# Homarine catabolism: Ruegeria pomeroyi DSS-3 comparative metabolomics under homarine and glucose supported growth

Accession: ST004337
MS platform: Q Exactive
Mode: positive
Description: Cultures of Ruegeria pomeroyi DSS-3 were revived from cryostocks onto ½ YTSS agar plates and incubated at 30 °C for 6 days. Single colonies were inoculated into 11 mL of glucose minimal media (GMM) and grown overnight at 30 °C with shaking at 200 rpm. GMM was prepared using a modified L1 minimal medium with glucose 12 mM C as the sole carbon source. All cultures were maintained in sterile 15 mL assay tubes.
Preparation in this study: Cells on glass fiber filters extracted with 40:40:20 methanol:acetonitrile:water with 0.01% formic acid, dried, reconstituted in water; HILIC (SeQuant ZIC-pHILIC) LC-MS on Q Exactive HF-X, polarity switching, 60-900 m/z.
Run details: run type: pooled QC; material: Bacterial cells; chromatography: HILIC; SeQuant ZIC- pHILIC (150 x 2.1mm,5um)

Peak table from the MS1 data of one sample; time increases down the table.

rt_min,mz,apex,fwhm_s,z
8.41,98.9193,1.5e4,8,-
8.41,140.9036,1.3e4,9,-
8.43,292.0356,8.0e4,23,-
8.43,96.9223,3.7e4,26,-
8.43,122.5473,1.4e4,32,-
8.43,108.0579,1.3e4,14,-
8.43,89.0603,1.3e4,16,-
8.45,138.9066,1.9e4,24,-
8.46,102.0343,1.8e4,11,-
8.46,394.3528,1.3e4,21,-
8.46,224.1644,1.3e4,39,-
8.48,85.0515,2.4e4,62,-
8.48,198.8624,1.7e4,9,-
8.48,60.0672,1.5e4,4,-
8.49,294.0325,3.0e4,23,-
8.49,148.0345,1.4e4,16,-
8.51,266.0748,2.9e4,16,-
8.51,126.0529,1.8e4,17,-
8.53,288.2897,1.9e4,54,-
8.53,305.1082,1.8e4,23,-
8.53,722.9775,1.6e4,6,-
8.54,111.0920,1.2e5,4,-
8.54,113.0713,1.1e5,4,-
8.54,99.0670,1.1e5,6,-
8.54,102.0666,1.1e5,4,-
8.54,152.0819,9.3e4,5,-
8.54,138.0662,9.1e4,4,-
8.54,108.0560,8.9e4,4,-
8.54,126.1027,8.3e4,4,-
8.54,232.1193,7.9e4,4,-
8.54,141.0771,7.8e4,5,-
8.54,206.1033,7.2e4,5,-
8.54,156.0769,7.2e4,6,-
8.54,100.0510,7.1e4,4,-
8.54,117.0662,6.9e4,4,-
8.54,176.0925,6.6e4,4,-
8.54,109.0764,6.6e4,4,-
8.54,89.0715,6.6e4,4,-
8.54,188.0926,6.1e4,7,-
8.54,173.0820,6.1e4,4,-
8.54,128.0819,6.0e4,5,-
8.54,115.0869,5.6e4,4,-
8.54,139.0867,5.0e4,5,-
8.54,234.1345,5.0e4,5,-
8.54,204.1239,4.9e4,5,-
8.54,141.0659,4.7e4,14,-
8.54,203.1028,4.7e4,17,-
8.54,233.1133,4.6e4,4,-
8.54,131.0817,4.3e4,7,-
8.54,168.0768,4.3e4,5,-
8.54,246.1343,4.2e4,6,-
8.54,142.0802,3.8e4,4,-
8.54,151.0866,3.5e4,7,-
8.54,228.1236,3.2e4,8,-
8.54,142.0611,3.0e4,8,-
8.54,85.0402,2.8e4,5,-
8.54,204.0873,2.4e4,6,-
8.56,244.0929,1.2e5,19,1
8.56,244.1180,6.4e4,34,-
8.56,283.1264,5.4e4,22,-
8.56,153.0904,4.3e4,28,-
8.56,158.1540,2.7e4,116,-
8.56,355.3682,2.5e4,55,-
8.56,214.1437,1.4e4,7,-
8.56,209.0689,1.3e4,8,-
8.57,138.0913,7.5e4,19,-
8.57,174.1125,1.4e4,24,-
8.57,101.0602,1.4e4,10,-
8.57,263.1496,1.3e4,10,-
8.59,199.1694,2.3e4,32,-
8.59,191.9990,2.2e4,11,-
8.59,383.2177,1.5e4,20,-
8.60,317.1109,2.0e4,14,-
8.60,315.1581,1.7e4,22,-
8.60,442.1801,1.5e4,10,-
8.60,170.1540,1.4e4,14,-
8.60,197.1538,1.3e4,8,-
8.62,165.1468,1.8e4,39,-
8.64,152.1070,2.3e4,21,-
8.64,102.0343,2.2e4,9,-
8.64,176.0705,1.5e4,8,-
8.64,131.1180,1.3e4,4,-
8.64,186.1853,1.3e4,7,-
8.65,256.2635,5.2e4,32,-
8.65,218.0627,4.2e4,13,-
8.65,117.1138,4.2e4,26,-
8.65,137.1074,1.9e4,41,-
8.65,256.2272,1.9e4,38,-
8.65,493.3274,1.8e4,8,-
8.65,278.2026,1.7e4,51,-
8.65,60.0673,1.7e4,12,-
8.65,247.1652,1.4e4,30,-
8.67,170.1004,1.7e4,26,-
8.67,140.0107,1.6e4,51,-
8.67,224.0998,1.6e4,11,-
8.67,130.0613,1.5e4,12,-
8.67,155.0874,1.5e4,17,-
8.68,250.9879,7.6e4,30,-
8.68,149.0599,2.6e4,8,-
8.68,311.2329,2.1e4,40,-
8.68,284.2947,1.9e4,23,-
8.68,142.0802,1.9e4,6,-
8.68,280.1648,1.6e4,9,-
8.70,200.1121,5.8e4,13,-
8.70,331.0829,4.4e4,8,-
8.70,127.1401,4.4e4,15,-
8.70,98.9847,3.9e4,32,-
8.70,106.0528,3.0e4,6,-
8.70,157.0581,2.6e4,7,-
8.70,216.1069,2.3e4,9,-
8.70,183.1017,1.8e4,38,-
8.70,125.0963,1.5e4,40,-
8.71,258.1176,8.9e4,13,-
8.71,208.1333,1.9e4,19,-
8.71,128.1071,1.8e4,22,-
8.71,316.2847,1.8e4,60,-
8.71,295.2102,1.5e4,16,-
8.73,198.1126,2.5e4,34,-
8.73,60.0671,2.0e4,8,-
8.73,173.1286,2.0e4,57,-
8.73,330.2635,1.6e4,11,-
8.73,119.0924,1.5e4,18,-
8.73,209.1538,1.5e4,14,-
8.73,141.0911,1.4e4,6,-
8.74,224.1281,2.1e4,18,-
8.74,117.1025,1.3e4,6,-
8.76,156.0381,6.4e4,12,-
8.76,196.0806,4.6e4,18,-
8.76,309.1010,2.7e4,12,-
8.76,164.1071,1.7e4,20,-
8.76,226.0532,1.5e4,33,-
8.78,87.0923,6.3e4,5,-
8.78,125.1304,6.1e4,17,-
8.78,156.0769,2.9e4,8,-
8.78,160.0969,2.2e4,22,-
8.78,222.1488,1.7e4,11,-
8.78,289.1757,1.4e4,19,-
8.78,186.0600,1.3e4,15,-
8.79,113.0327,6.5e4,11,-
8.79,391.9607,4.2e4,15,1
8.79,213.0940,3.5e4,32,-
8.79,79.1254,2.4e4,21,-
8.79,217.0887,1.7e4,23,-
8.79,182.1177,1.5e4,57,-
8.79,186.1854,1.4e4,9,-
8.82,167.1068,1.7e4,31,-
8.84,148.0969,3.7e4,17,-
8.85,128.0708,2.7e4,94,-
8.87,72.0451,1.4e4,5,-
8.87,172.1096,1.4e4,13,-
8.87,280.1648,1.4e4,5,-
8.87,169.1224,1.4e4,16,-
8.88,390.9640,1.4e4,9,-
8.88,134.0966,1.4e4,13,-
8.92,106.0529,3.1e4,13,-
8.92,242.1581,1.5e4,6,-
8.92,178.0580,1.5e4,39,-
8.92,315.3007,1.3e4,10,-
8.93,493.3277,1.6e4,26,-
8.95,144.1383,1.6e4,24,-
8.95,371.3269,1.4e4,20,-
8.95,278.2113,1.3e4,17,-
8.96,137.0823,8.7e4,6,-
8.96,136.0870,8.2e4,6,-
8.96,111.0920,7.6e4,4,-
8.96,151.0974,6.4e4,5,-
8.96,87.0923,5.6e4,6,-
8.96,124.1003,5.5e4,5,-
8.96,149.0822,5.3e4,7,-
8.96,152.0819,4.8e4,5,-
8.96,126.1027,4.6e4,4,-
8.96,169.1084,4.4e4,4,-
8.96,150.1025,3.8e4,5,-
8.96,129.1024,3.3e4,10,-
8.96,166.0977,3.1e4,9,-
8.96,139.0866,3.1e4,8,-
8.96,131.0817,2.5e4,6,-
8.96,166.0725,2.2e4,10,-
8.96,204.1237,2.0e4,9,-
8.96,120.0558,1.5e4,13,-
8.96,182.1177,1.5e4,10,-
8.96,158.9812,1.3e4,5,-
8.98,169.0934,1.9e4,10,-
8.98,209.9874,1.7e4,15,-
8.99,128.1436,2.3e4,24,-
8.99,60.0673,2.3e4,15,-
8.99,124.0396,1.6e4,24,-
8.99,124.0760,1.4e4,12,-
9.01,106.0528,2.4e4,6,-
9.01,244.2635,2.3e4,24,-
9.01,537.1659,1.9e4,88,-
9.01,122.5473,1.4e4,14,-
9.03,186.1854,1.6e4,11,-
9.03,526.5569,1.4e4,8,-
9.04,115.0505,4.2e4,12,-
9.04,345.0025,2.4e4,20,-
9.04,135.1016,2.3e4,28,-
9.04,214.1436,1.6e4,14,-
9.06,218.1024,3.0e4,12,-
9.06,226.0532,2.1e4,8,-
